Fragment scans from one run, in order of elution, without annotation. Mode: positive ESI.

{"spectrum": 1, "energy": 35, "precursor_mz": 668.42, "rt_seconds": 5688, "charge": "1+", "mz": [321.55,335.34,370.25,387.13,388.19,433.32,470.57,481.38,489.44,523.93,561.39,569.85,625.56,633.13,637.50,641.82,650.76,651.45], "I": [0.094,0.090,0.082,0.770,1.000,0.073,0.095,0.067,0.080,0.075,0.069,0.081,0.119,0.145,0.117,0.096,0.296,0.204]}

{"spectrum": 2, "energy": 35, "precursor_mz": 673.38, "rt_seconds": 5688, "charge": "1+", "mz": [287.14,395.60,409.25,427.37,508.94,615.47,654.78,655.47], "I": [0.049,0.012,1.000,0.081,0.013,0.020,0.020,0.029]}

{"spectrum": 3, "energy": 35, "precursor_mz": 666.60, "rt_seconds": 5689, "mz": [267.08,287.18,322.91,401.29,419.20,449.15,561.24,580.18,599.03,604.61,606.22,610.35,614.30,618.08,631.02,634.75,648.14,649.69], "I": [0.176,1.000,0.229,0.193,0.225,0.215,0.213,0.166,0.477,0.245,0.429,0.260,0.266,0.238,0.376,0.301,0.760,0.265]}

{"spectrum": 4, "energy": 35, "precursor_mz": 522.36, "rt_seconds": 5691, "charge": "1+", "mz": [183.97,504.38], "I": [0.299,1.000]}

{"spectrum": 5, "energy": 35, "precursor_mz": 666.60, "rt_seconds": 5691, "mz": [287.18,309.25,311.44,327.18,333.29,361.10,526.69,535.12,548.01,549.44,554.15,577.85,579.15,609.24,610.32,614.32,648.28,649.69], "I": [0.649,0.907,0.327,0.415,0.395,0.367,0.352,0.588,0.677,0.494,0.859,0.488,0.754,0.592,0.806,0.450,1.000,0.507]}

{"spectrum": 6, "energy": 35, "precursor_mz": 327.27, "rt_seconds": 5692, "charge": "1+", "mz": [94.95,96.88,110.94,128.99,144.06,157.98,184.04,200.07,213.26,214.14,228.16,249.07,250.05,268.21,282.22,292.30,297.16,310.17], "I": [0.014,0.017,0.021,0.024,0.018,0.019,0.022,0.021,0.026,0.034,0.041,0.020,0.060,0.024,0.081,0.033,0.017,1.000]}

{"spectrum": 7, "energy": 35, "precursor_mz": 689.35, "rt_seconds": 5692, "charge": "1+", "mz": [274.23,281.19,301.22,376.64,425.12,449.22,457.55,476.10,535.19,585.32,592.64,603.19,608.10,613.35,627.51,671.53,672.52,689.46], "I": [0.512,0.374,0.367,0.319,0.317,0.289,0.395,0.374,0.318,0.303,0.431,0.339,0.499,0.463,0.424,1.000,0.975,0.303]}

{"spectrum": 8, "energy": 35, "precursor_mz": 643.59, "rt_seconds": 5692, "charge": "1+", "mz": [207.98,251.96,308.43,333.66,335.40,336.45,337.46,371.03,371.91,389.28,497.60,508.13,553.02,577.45,582.02,612.55,625.30,626.71], "I": [0.024,0.036,0.075,0.046,1.000,0.268,0.094,0.054,0.026,0.025,0.035,0.032,0.023,0.068,0.033,0.022,0.169,0.062]}

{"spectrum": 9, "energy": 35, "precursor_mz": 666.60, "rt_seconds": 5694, "mz": [229.26,287.06,513.58,535.16,583.04,592.49,604.23,609.47,610.46,617.17,622.34,630.86,634.37,637.84,643.99,648.14,648.91,649.60], "I": [0.354,1.000,0.262,0.375,0.243,0.248,0.324,0.336,0.974,0.280,0.262,0.498,0.442,0.265,0.326,0.957,0.446,0.623]}

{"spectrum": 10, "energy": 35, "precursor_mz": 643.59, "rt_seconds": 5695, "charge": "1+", "mz": [239.24,308.07,335.40,336.40,337.63,353.26,356.30,377.19,387.09,448.98,471.33,475.31,503.21,522.27,601.82,606.85,625.44,626.24], "I": [0.032,0.067,1.000,0.338,0.051,0.037,0.050,0.042,0.034,0.082,0.082,0.083,0.035,0.039,0.037,0.068,0.243,0.048]}

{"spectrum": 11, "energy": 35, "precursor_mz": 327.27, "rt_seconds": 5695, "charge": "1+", "mz": [96.86,123.06,128.97,129.93,144.05,155.08,156.01,184.02,212.84,214.12,228.01,249.40,250.28,282.25,292.27,300.36,309.07,310.20], "I": [0.020,0.023,0.034,0.025,0.018,0.021,0.019,0.034,0.026,0.060,0.043,0.026,0.068,0.069,0.029,0.026,0.035,1.000]}

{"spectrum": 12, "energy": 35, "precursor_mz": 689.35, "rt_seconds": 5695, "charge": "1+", "mz": [383.05,406.54,421.35,465.09,476.78,489.37,497.56,525.42,598.31,604.86,621.56,629.42,631.67,655.59,671.35,672.22,673.38,689.59], "I": [0.212,0.280,0.220,0.295,0.233,0.224,0.284,0.259,0.321,0.867,0.272,0.547,0.461,0.583,0.998,1.000,0.245,0.325]}

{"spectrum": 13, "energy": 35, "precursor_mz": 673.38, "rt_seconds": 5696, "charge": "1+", "mz": [287.13,288.20,353.88,375.41,392.57,409.25,410.37,427.34,428.17,471.90,552.44,606.04,614.53,615.67,628.57,656.02,657.07,673.63], "I": [0.070,0.018,0.014,0.011,0.014,1.000,0.559,0.052,0.024,0.010,0.012,0.030,0.017,0.037,0.011,0.050,0.019,0.016]}

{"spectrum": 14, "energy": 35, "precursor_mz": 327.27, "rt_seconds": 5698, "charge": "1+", "mz": [129.11,129.98,143.02,144.14,154.96,156.00,157.16,198.92,200.05,212.61,213.97,228.07,249.27,250.19,282.22,292.25,297.11,310.27], "I": [0.018,0.026,0.015,0.016,0.020,0.017,0.014,0.014,0.015,0.015,0.068,0.045,0.034,0.047,0.099,0.071,0.020,1.000]}

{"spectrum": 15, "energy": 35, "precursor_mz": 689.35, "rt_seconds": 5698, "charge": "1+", "mz": [239.46,303.31,330.16,343.46,377.95,383.40,387.87,407.67,425.19,479.22,567.92,569.03,601.41,603.21,636.72,671.42,672.71,689.64], "I": [0.485,0.669,0.614,0.918,0.411,0.639,0.711,0.494,0.708,0.824,0.414,1.000,0.635,0.623,0.660,0.990,0.815,0.689]}

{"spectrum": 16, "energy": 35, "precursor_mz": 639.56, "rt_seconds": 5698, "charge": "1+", "mz": [201.08,205.15,219.07,369.25,373.33,387.23,389.27,406.74,475.24,513.51,551.15,567.29,578.74,581.41,611.56,621.35,622.15,629.60], "I": [0.096,0.123,0.092,0.208,0.101,0.258,0.713,0.756,0.114,0.130,0.090,0.100,0.399,0.110,0.174,1.000,0.205,0.082]}

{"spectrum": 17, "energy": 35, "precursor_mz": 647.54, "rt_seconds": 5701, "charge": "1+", "mz": [243.19,261.24,311.14,317.22,321.26,369.20,387.10,409.13,455.29,533.55,534.69,573.48,579.81,589.24,591.51,611.61,629.38,630.80], "I": [0.129,0.241,0.158,0.298,0.100,0.335,0.132,0.111,0.110,0.104,0.120,1.000,0.102,0.145,0.194,0.144,0.596,0.110]}

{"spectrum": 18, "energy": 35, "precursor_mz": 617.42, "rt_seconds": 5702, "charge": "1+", "mz": [225.10,247.12,291.19,309.36,335.37,421.76,431.20,503.42,529.48,541.57,557.61,559.30,563.37,571.01,573.19,581.56,599.42,600.32], "I": [0.243,0.109,0.256,0.276,0.421,0.124,0.216,0.108,0.128,0.127,0.190,0.277,0.233,0.261,0.283,0.159,1.000,0.148]}

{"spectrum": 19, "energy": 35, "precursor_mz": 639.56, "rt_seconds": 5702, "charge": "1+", "mz": [369.29,371.30,371.99,387.33,389.13,406.62,441.03,473.23,526.81,553.70,554.53,563.58,565.12,578.13,578.76,603.30,611.60,621.47], "I": [0.144,0.159,0.110,0.148,1.000,0.438,0.068,0.075,0.365,0.260,0.074,0.094,0.062,0.104,0.527,0.106,0.364,0.869]}

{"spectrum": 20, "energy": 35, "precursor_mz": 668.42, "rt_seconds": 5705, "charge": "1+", "mz": [243.20,279.20,287.25,387.20,389.33,415.30,417.43,458.49,479.81,536.20,581.12,600.41,604.52,619.33,632.67,636.46,649.51,650.42], "I": [0.033,0.031,0.054,1.000,0.048,0.028,0.031,0.031,0.034,0.027,0.037,0.051,0.027,0.066,0.081,0.038,0.151,0.137]}

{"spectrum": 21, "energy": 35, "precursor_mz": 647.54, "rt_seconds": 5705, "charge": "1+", "mz": [243.24,261.14,311.37,317.34,327.25,351.30,367.45,369.35,377.38,395.23,423.43,573.56,585.63,589.59,591.45,601.28,603.48,629.47], "I": [0.165,0.457,0.096,0.304,0.051,0.212,0.061,0.328,0.066,0.177,0.053,1.000,0.106,0.055,0.228,0.103,0.086,0.511]}

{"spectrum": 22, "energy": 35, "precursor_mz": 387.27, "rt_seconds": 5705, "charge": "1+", "mz": [118.92,126.80,133.00,134.95,144.89,151.06,207.20,223.28,224.95,243.26,313.05,315.34,321.23,329.21,341.25,351.15,368.62,369.25], "I": [0.165,0.773,0.131,0.420,1.000,0.084,0.111,0.105,0.220,0.350,0.085,0.070,0.619,0.071,0.070,0.180,0.185,0.766]}

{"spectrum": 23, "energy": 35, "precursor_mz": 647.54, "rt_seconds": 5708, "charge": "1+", "mz": [241.06,243.20,261.11,291.09,311.23,317.26,321.26,351.35,367.31,369.35,395.23,564.61,571.48,573.47,586.87,591.33,611.55,629.58], "I": [0.069,0.146,0.348,0.061,0.052,0.260,0.127,0.126,0.140,0.395,0.153,0.050,0.105,1.000,0.048,0.353,0.103,0.345]}

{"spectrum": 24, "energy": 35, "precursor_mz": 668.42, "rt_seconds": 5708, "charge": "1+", "mz": [246.94,287.36,288.08,311.29,387.15,415.43,439.12,492.52,503.45,521.15,536.44,601.45,609.44,632.00,633.16,636.40,649.33,650.45], "I": [0.035,0.043,0.047,0.043,1.000,0.055,0.044,0.037,0.052,0.038,0.076,0.036,0.039,0.055,0.077,0.066,0.186,0.189]}

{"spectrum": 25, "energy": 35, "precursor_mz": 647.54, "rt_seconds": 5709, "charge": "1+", "mz": [217.16,243.09,244.31,261.17,311.19,317.20,351.58,352.42,369.08,396.15,491.06,572.89,573.58,574.67,592.44,612.35,617.24,630.51], "I": [0.109,0.282,0.173,0.396,0.112,0.267,0.157,0.132,0.373,0.159,0.165,0.149,0.281,1.000,0.167,0.134,0.221,0.517]}

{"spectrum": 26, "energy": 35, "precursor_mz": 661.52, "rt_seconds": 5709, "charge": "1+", "mz": [199.23,212.87,226.84,229.47,243.14,261.32,267.01,309.10,327.28,367.29,395.42,432.38,545.17,548.85,595.20,600.72,601.55,643.39], "I": [0.042,0.030,0.019,0.018,0.024,0.035,0.018,0.158,1.000,0.016,0.040,0.017,0.016,0.019,0.020,0.039,0.018,0.140]}

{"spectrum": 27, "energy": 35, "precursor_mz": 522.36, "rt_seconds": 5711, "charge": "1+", "mz": [184.03,258.22,270.39,298.49,455.47,504.39], "I": [0.337,0.011,0.016,0.012,0.011,1.000]}

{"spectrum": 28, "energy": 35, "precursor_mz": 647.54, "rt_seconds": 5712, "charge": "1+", "mz": [243.14,248.24,261.23,262.32,317.23,335.42,351.27,352.37,369.20,370.33,572.48,573.44,574.56,592.28,611.19,612.17,617.25,630.28], "I": [0.107,0.081,0.317,0.163,0.212,0.103,0.117,0.122,0.551,0.394,0.091,0.444,1.000,0.189,0.081,0.159,0.329,0.721]}

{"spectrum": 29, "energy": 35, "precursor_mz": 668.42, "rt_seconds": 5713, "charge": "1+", "mz": [287.18,288.01,387.15,389.34,415.65,439.25,469.28,495.41,497.31,519.66,567.47,571.36,619.10,632.34,633.16,637.30,649.81,650.68], "I": [0.163,0.229,1.000,0.114,0.095,0.122,0.099,0.129,0.083,0.140,0.087,0.099,0.191,0.118,0.157,0.150,0.584,0.403]}

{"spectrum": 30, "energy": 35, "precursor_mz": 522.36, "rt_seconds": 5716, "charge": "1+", "mz": [184.03,297.24,298.71,339.12,358.85,373.37,486.64,504.42], "I": [0.342,0.014,0.015,0.011,0.011,0.015,0.015,1.000]}

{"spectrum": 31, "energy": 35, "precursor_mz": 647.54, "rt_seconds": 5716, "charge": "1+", "mz": [243.07,255.25,261.22,317.26,321.23,351.23,353.37,369.29,370.24,571.37,573.57,574.53,589.66,592.28,603.46,616.96,617.61,630.67], "I": [0.165,0.120,0.220,0.250,0.129,0.231,0.139,0.369,0.416,0.138,0.634,1.000,0.123,0.561,0.106,0.164,0.141,0.450]}

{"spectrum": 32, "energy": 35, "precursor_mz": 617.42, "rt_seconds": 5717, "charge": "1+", "mz": [221.22,225.04,275.27,284.94,289.34,309.44,315.39,334.80,335.47,431.21,504.67,525.58,551.38,557.12,559.34,580.97,581.59,599.49], "I": [0.065,0.065,0.087,0.067,0.071,0.155,0.070,0.070,0.172,0.242,0.168,0.102,0.061,0.115,0.176,0.099,0.064,1.000]}

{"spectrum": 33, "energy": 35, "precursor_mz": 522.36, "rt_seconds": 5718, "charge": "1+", "mz": [184.07,270.29,297.46,298.48,504.43], "I": [0.339,0.016,0.012,0.011,1.000]}

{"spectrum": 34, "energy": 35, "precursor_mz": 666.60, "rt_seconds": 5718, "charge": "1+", "mz": [287.06,364.93,368.04,414.33,491.47,534.26,552.45,553.23,579.15,585.56,603.54,604.68,608.26,610.03,617.65,622.41,648.56,649.56], "I": [0.478,0.376,0.406,0.617,0.403,0.333,0.535,0.362,0.555,0.458,0.304,0.323,0.414,0.653,0.436,0.346,0.660,1.000]}

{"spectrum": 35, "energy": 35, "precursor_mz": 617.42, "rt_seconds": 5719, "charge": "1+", "mz": [261.07,291.26,311.31,331.17,335.39,360.89,365.41,367.42,377.42,395.52,427.33,431.08,455.47,556.67,559.35,571.30,598.79,599.42], "I": [0.043,0.240,0.054,0.050,0.238,0.043,0.051,0.046,0.052,0.058,0.043,0.085,0.089,0.177,0.068,0.057,0.182,1.000]}

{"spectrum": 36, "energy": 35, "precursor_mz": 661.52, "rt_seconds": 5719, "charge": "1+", "mz": [213.27,243.27,261.10,281.38,291.23,309.17,324.96,327.27,367.37,381.46,427.23,479.30,569.62,587.47,603.43,625.41,642.58,643.42], "I": [0.046,0.019,0.025,0.022,0.019,0.152,0.020,1.000,0.022,0.042,0.025,0.025,0.019,0.036,0.023,0.059,0.034,0.140]}

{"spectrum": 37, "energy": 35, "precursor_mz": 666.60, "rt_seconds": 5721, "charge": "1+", "mz": [270.71,287.19,351.06,352.70,394.87,535.16,554.37,576.45,609.27,610.22,616.52,617.83,622.73,624.96,628.21,630.61,634.45,648.49], "I": [0.254,0.222,0.284,0.263,0.205,0.492,0.368,0.276,0.395,0.542,0.254,0.293,0.190,0.496,0.204,0.205,0.219,1.000]}

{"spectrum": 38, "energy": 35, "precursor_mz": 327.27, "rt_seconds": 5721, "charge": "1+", "mz": [94.77,96.93,110.91,129.02,129.92,142.97,143.92,155.98,200.13,213.20,214.11,228.10,249.14,250.13,282.25,292.21,300.29,310.19], "I": [0.013,0.021,0.026,0.024,0.014,0.018,0.021,0.030,0.013,0.016,0.034,0.044,0.028,0.033,0.068,0.040,0.019,1.000]}

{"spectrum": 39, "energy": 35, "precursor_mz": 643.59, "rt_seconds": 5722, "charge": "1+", "mz": [266.86,308.30,328.22,335.46,336.44,339.12,431.12,445.54,495.31,505.64,558.38,573.21,607.00,607.62,609.89,611.49,625.38,626.32], "I": [0.025,0.083,0.023,1.000,0.147,0.032,0.023,0.026,0.030,0.026,0.037,0.036,0.033,0.030,0.032,0.044,0.110,0.033]}

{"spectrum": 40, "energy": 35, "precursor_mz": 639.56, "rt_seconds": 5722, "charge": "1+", "mz": [218.99,368.94,371.37,373.23,386.65,387.26,389.17,406.89,429.95,526.94,577.53,578.77,581.44,593.16,603.25,611.64,621.28,622.62], "I": [0.136,0.114,0.214,0.134,0.128,0.316,0.789,0.478,0.092,0.325,0.101,0.222,0.100,0.123,0.163,0.542,1.000,0.166]}

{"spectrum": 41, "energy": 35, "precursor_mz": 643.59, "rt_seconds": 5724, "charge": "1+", "mz": [273.73,308.17,335.45,336.35,374.20,399.08,471.26,501.47,505.39,509.32,551.13,573.59,598.25,607.56,608.74,615.94,625.30,626.40], "I": [0.048,0.153,1.000,0.429,0.032,0.034,0.036,0.028,0.027,0.034,0.040,0.032,0.048,0.035,0.028,0.040,0.341,0.093]}

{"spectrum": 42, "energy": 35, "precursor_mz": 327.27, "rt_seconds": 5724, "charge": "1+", "mz": [108.99,110.96,128.90,129.96,142.99,144.01,155.00,156.01,213.04,214.05,226.99,228.10,249.21,250.23,282.23,292.34,297.20,310.17], "I": [0.019,0.020,0.037,0.032,0.031,0.022,0.023,0.020,0.030,0.042,0.021,0.044,0.021,0.072,0.069,0.039,0.019,1.000]}

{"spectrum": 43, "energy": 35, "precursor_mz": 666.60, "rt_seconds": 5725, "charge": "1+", "mz": [225.09,287.00,389.39,409.33,415.43,418.13,475.28,509.24,535.17,544.57,607.17,615.37,617.20,621.94,634.10,635.49,649.26,649.86], "I": [0.138,0.925,0.186,0.149,0.163,0.162,0.254,0.131,0.447,0.144,0.166,0.207,0.340,0.135,0.168,0.269,1.000,0.123]}

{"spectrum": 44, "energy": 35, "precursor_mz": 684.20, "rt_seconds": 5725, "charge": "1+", "mz": [221.09,250.89,266.95,325.00,341.08,355.11,358.92,373.08,429.03,444.95,473.18,540.68,625.49,642.68,648.12,650.90,665.54,666.39], "I": [0.027,0.049,0.025,0.050,0.539,0.167,0.057,0.021,1.000,0.025,0.026,0.022,0.088,0.036,0.032,0.024,0.065,0.022]}

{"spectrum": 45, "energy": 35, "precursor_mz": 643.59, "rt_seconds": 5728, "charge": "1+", "mz": [279.00,308.41,309.65,335.43,336.42,371.48,406.11,407.24,440.71,529.78,551.65,578.99,587.67,599.81,607.69,612.27,625.11,626.14], "I": [0.027,0.110,0.048,1.000,0.303,0.033,0.028,0.039,0.034,0.031,0.044,0.040,0.029,0.044,0.043,0.035,0.117,0.047]}

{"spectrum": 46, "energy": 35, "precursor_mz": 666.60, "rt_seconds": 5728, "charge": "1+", "mz": [225.35,259.26,287.00,325.06,337.28,367.21,381.25,415.24,423.21,429.22,435.25,445.48,535.27,552.05,553.71,618.76,633.33,649.51], "I": [0.241,0.172,0.585,0.228,0.147,0.164,0.127,0.226,0.228,0.129,0.150,0.247,0.337,0.149,0.151,0.136,0.149,1.000]}

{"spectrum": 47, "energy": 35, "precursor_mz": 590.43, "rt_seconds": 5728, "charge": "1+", "mz": [235.05,255.15,273.30,291.23,308.59,322.94,335.12,413.68,447.29,485.14,516.37,527.48,543.72,544.97,554.96,571.68,573.19,580.85], "I": [0.014,0.014,0.014,0.060,0.012,0.013,0.027,0.016,0.021,0.013,0.016,0.013,0.016,0.018,0.017,0.012,1.000,0.019]}

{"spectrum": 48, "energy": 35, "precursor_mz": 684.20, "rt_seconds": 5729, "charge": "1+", "mz": [206.99,250.92,266.98,325.05,341.01,355.16,358.47,429.00,444.84,622.99,623.59,625.44,637.68,651.69,653.06,665.26,666.18,667.09], "I": [0.034,0.064,0.071,0.066,0.487,0.178,0.072,1.000,0.018,0.026,0.023,0.063,0.031,0.027,0.028,0.087,0.078,0.028]}

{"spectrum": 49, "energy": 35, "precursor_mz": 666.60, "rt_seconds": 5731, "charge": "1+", "mz": [205.98,287.13,373.27,394.23,428.72,449.11,461.33,477.36,478.33,506.50,535.18,559.23,565.36,581.04,622.55,631.70,649.44,651.10], "I": [0.099,0.416,0.162,0.091,0.092,0.089,0.091,0.106,0.081,0.079,0.566,0.109,0.153,0.144,0.103,0.135,1.000,0.151]}

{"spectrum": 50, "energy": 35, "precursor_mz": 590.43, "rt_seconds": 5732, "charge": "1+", "mz": [189.14,247.46,255.00,265.21,279.15,291.28,297.17,307.45,308.24,323.39,325.55,378.83,447.19,466.95,485.34,529.53,572.58,573.36], "I": [0.011,0.014,0.014,0.011,0.015,0.098,0.013,0.033,0.024,0.013,0.016,0.024,0.045,0.019,0.012,0.018,0.121,1.000]}

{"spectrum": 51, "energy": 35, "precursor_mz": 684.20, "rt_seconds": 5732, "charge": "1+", "mz": [206.87,223.12,266.96,280.92,325.06,341.11,355.11,358.61,406.35,429.05,444.95,609.51,625.53,637.93,642.73,643.41,665.46,666.59], "I": [0.037,0.032,0.033,0.022,0.102,0.534,0.209,0.094,0.029,1.000,0.023,0.027,0.093,0.022,0.029,0.038,0.036,0.069]}

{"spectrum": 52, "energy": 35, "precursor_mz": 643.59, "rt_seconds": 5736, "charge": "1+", "mz": [236.16,307.09,309.26,310.38,335.51,336.44,337.38,338.36,355.25,442.32,479.02,582.21,588.83,594.95,601.66,608.90,611.22,627.18], "I": [0.045,0.069,0.046,0.063,1.000,0.895,0.238,0.068,0.065,0.061,0.062,0.060,0.056,0.090,0.095,0.065,0.062,0.440]}

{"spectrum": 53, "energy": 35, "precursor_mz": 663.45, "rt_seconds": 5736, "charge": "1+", "mz": [329.07,379.22,495.35,503.27,539.07,551.20,607.34,617.23,645.01,645.68], "I": [0.017,0.013,0.052,0.015,0.014,0.457,1.000,0.019,0.043,0.028]}

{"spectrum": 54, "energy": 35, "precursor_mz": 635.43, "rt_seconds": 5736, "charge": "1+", "mz": [208.19,309.15,335.30,368.26,377.28,389.67,407.21,417.15,473.43,492.26,531.62,575.19,589.26,592.26,599.20,616.55,617.35,618.19], "I": [0.130,0.281,0.243,0.155,0.154,0.123,0.158,0.134,0.174,0.146,0.218,0.214,0.346,0.210,0.346,0.153,0.869,1.000]}

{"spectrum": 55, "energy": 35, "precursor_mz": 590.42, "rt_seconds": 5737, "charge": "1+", "mz": [265.02,291.27,307.27,308.43,314.57,317.49,336.06,359.24,392.23,447.17,485.32,529.22,530.17,540.73,555.21,571.46,572.72,573.39], "I": [0.020,0.080,0.040,0.023,0.024,0.017,0.023,0.031,0.028,0.060,0.023,0.045,0.018,0.052,0.024,0.037,0.337,1.000]}

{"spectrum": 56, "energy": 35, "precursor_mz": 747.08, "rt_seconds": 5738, "mz": [288.38,295.26,309.34,323.07,531.32,539.18,542.29,547.40,565.18,571.20,578.95,588.73,601.06,656.02,688.81,703.36,728.46,729.49], "I": [0.189,0.221,0.236,0.164,0.330,0.173,0.198,0.182,0.461,0.152,0.198,0.223,0.194,0.269,0.214,0.194,1.000,0.423]}

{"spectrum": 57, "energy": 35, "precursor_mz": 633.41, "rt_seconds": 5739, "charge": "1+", "mz": [262.02,309.45,312.83,331.10,341.13,382.51,398.31,423.29,425.16,457.31,464.54,530.69,535.41,562.50,586.40,599.55,617.24,618.28], "I": [0.143,0.240,0.089,0.129,0.084,0.101,0.097,0.097,0.095,0.112,0.093,0.089,0.099,0.090,0.094,0.484,1.000,0.654]}

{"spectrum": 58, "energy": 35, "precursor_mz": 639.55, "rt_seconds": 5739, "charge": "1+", "mz": [284.35,333.47,334.45,335.23,371.44,387.13,389.37,390.36,406.47,407.25,408.13,495.12,552.30,591.26,611.95,612.61,621.57,622.54], "I": [0.127,1.000,0.168,0.371,0.416,0.266,0.725,0.175,0.542,0.193,0.255,0.136,0.321,0.302,0.178,0.195,0.550,0.937]}

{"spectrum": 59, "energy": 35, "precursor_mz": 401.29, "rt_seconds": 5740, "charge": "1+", "mz": [126.89,132.91,144.96,146.99,150.92,173.05,239.23,257.31,312.41,313.20,327.26,335.27,339.37,357.22,360.20,383.14,384.01,385.01], "I": [0.562,0.326,0.299,0.066,0.565,0.087,0.173,0.267,0.074,0.085,0.064,0.123,0.061,0.063,0.065,1.000,0.080,0.084]}

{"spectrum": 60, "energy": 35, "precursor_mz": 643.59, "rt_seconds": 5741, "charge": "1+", "mz": [335.49,336.50,337.55,354.28,394.65,485.06,522.95,582.62,583.62,585.39,595.51,598.04,602.98,609.50,610.60,613.38,626.29,627.09], "I": [0.866,1.000,0.599,0.147,0.093,0.129,0.149,0.151,0.110,0.099,0.137,0.162,0.100,0.258,0.116,0.097,0.278,0.259]}

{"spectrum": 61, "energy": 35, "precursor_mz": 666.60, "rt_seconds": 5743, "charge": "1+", "mz": [287.05,298.95,313.98,388.41,414.42,449.39,472.51,473.25,492.54,535.23,565.76,567.72,592.58,599.31,608.34,610.20,630.36,648.59], "I": [0.507,0.124,0.202,0.143,0.154,0.220,0.173,0.182,0.133,0.236,0.326,0.136,0.183,0.132,0.216,0.415,0.245,1.000]}

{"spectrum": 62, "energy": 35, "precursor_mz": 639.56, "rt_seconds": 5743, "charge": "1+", "mz": [246.80,303.16,327.34,333.14,361.22,369.18,371.03,387.28,389.32,406.62,407.25,495.52,549.30,607.45,610.97,611.80,621.34,622.52], "I": [0.061,0.067,0.071,0.078,0.069,0.207,0.144,0.571,0.812,0.323,0.151,0.077,0.073,0.127,0.242,0.075,1.000,0.106]}

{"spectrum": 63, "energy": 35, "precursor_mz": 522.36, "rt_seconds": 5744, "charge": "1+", "mz": [176.78,184.06,241.03,250.50,269.77,296.42,298.47,351.24,464.42,465.74,476.64,491.37,504.46], "I": [0.021,0.376,0.017,0.017,0.013,0.014,0.012,0.015,0.019,0.011,0.029,0.028,1.000]}

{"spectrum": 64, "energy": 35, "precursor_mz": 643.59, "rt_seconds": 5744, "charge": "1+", "mz": [335.48,336.48,337.42,384.94,421.10,423.27,451.64,456.16,465.41,469.55,495.21,500.23,523.12,585.34,598.35,609.08,626.69,627.55], "I": [1.000,0.936,0.117,0.125,0.103,0.191,0.111,0.132,0.107,0.265,0.106,0.190,0.175,0.172,0.101,0.239,0.472,0.125]}

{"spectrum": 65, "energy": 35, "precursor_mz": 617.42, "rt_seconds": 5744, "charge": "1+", "mz": [255.37,309.38,335.41,336.54,360.39,411.46,413.15,429.31,431.58,447.43,455.38,459.56,491.44,561.43,563.30,581.29,598.95,599.62], "I": [0.149,0.604,0.778,0.181,0.140,0.115,0.112,0.126,0.213,0.180,0.186,0.114,0.137,0.142,0.117,0.318,1.000,0.912]}

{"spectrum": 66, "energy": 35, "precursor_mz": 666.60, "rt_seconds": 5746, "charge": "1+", "mz": [279.18,287.05,309.25,352.10,378.21,408.27,421.43,534.97,553.32,585.18,599.33,610.28,620.10,622.47,628.23,630.74,648.39,649.57], "I": [0.122,0.231,0.177,0.148,0.265,0.126,0.145,0.197,0.456,0.168,0.250,0.666,0.135,0.237,0.169,0.147,1.000,0.449]}

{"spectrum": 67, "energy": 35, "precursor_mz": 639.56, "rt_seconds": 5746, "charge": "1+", "mz": [270.85,333.57,343.17,369.32,371.43,387.11,389.31,400.58,406.55,407.18,409.52,572.58,579.50,598.27,603.08,611.61,621.36,622.57], "I": [0.100,0.103,0.105,0.240,0.268,0.218,0.804,0.096,0.478,0.152,0.059,0.075,0.059,0.061,0.083,0.345,1.000,0.106]}

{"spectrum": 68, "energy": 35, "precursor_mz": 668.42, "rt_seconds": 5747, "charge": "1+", "mz": [215.04,287.36,288.08,387.14,404.54,415.34,430.16,473.59,499.36,502.18,536.22,566.48,582.53,601.01,623.62,649.73,650.46,651.45], "I": [0.061,0.067,0.097,1.000,0.052,0.069,0.054,0.053,0.056,0.056,0.137,0.053,0.102,0.096,0.059,0.255,0.353,0.086]}

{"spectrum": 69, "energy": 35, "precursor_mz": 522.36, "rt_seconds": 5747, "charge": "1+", "mz": [175.16,183.98,270.42,271.46,298.49,315.40,333.95,417.11,468.63,494.72,504.42,505.22], "I": [0.015,0.313,0.014,0.020,0.021,0.013,0.013,0.014,0.013,0.010,1.000,0.051]}

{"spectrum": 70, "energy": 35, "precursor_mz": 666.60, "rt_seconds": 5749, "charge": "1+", "mz": [261.15,269.12,279.18,287.09,323.11,336.21,390.58,409.29,422.41,478.11,599.16,609.94,622.34,625.55,635.58,643.12,647.92,648.77], "I": [0.348,0.350,0.354,0.536,0.323,0.311,0.413,0.295,0.355,0.548,0.289,1.000,0.287,0.398,0.305,0.349,0.415,0.690]}

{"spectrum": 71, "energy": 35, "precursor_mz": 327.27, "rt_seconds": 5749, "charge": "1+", "mz": [129.00,129.98,143.07,143.99,155.01,155.95,157.94,169.00,212.98,214.08,227.13,228.15,249.00,250.17,282.26,292.28,297.30,310.14], "I": [0.045,0.042,0.033,0.029,0.023,0.029,0.019,0.019,0.019,0.054,0.017,0.076,0.021,0.083,0.082,0.064,0.019,1.000]}

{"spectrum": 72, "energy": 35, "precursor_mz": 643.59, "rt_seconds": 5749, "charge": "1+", "mz": [255.04,308.19,309.37,333.87,335.39,336.44,337.40,390.32,415.36,429.10,537.75,552.56,573.52,585.12,598.64,607.04,624.86,643.56], "I": [0.025,0.025,0.022,0.027,1.000,0.424,0.031,0.024,0.027,0.022,0.025,0.021,0.027,0.033,0.057,0.043,0.190,0.037]}

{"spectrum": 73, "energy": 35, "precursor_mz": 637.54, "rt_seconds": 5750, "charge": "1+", "mz": [205.04,247.16,309.05,319.17,333.69,357.28,369.11,371.24,373.23,387.17,389.30,406.38,407.04,579.37,608.13,611.51,621.01,621.66], "I": [0.169,0.083,0.076,0.084,0.121,0.083,0.157,0.275,0.127,0.317,0.898,0.443,0.342,0.129,0.087,0.135,0.244,1.000]}

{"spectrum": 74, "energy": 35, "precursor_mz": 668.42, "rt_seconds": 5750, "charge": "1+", "mz": [387.24,417.30,429.25,433.12,434.99,443.21,457.28,458.34,476.19,535.85,566.60,590.38,591.14,625.76,632.56,633.26,649.53,650.51], "I": [1.000,0.097,0.059,0.052,0.046,0.051,0.043,0.054,0.062,0.059,0.062,0.061,0.058,0.055,0.071,0.054,0.159,0.280]}

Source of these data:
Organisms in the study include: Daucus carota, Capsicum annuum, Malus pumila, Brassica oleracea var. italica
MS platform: LTQ-FT (Thermo Fisher Scientific)
Run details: isolate: KDRI2022_SE62_KP009; organism: Capsicum annuum; tissue: fruit
Dataset: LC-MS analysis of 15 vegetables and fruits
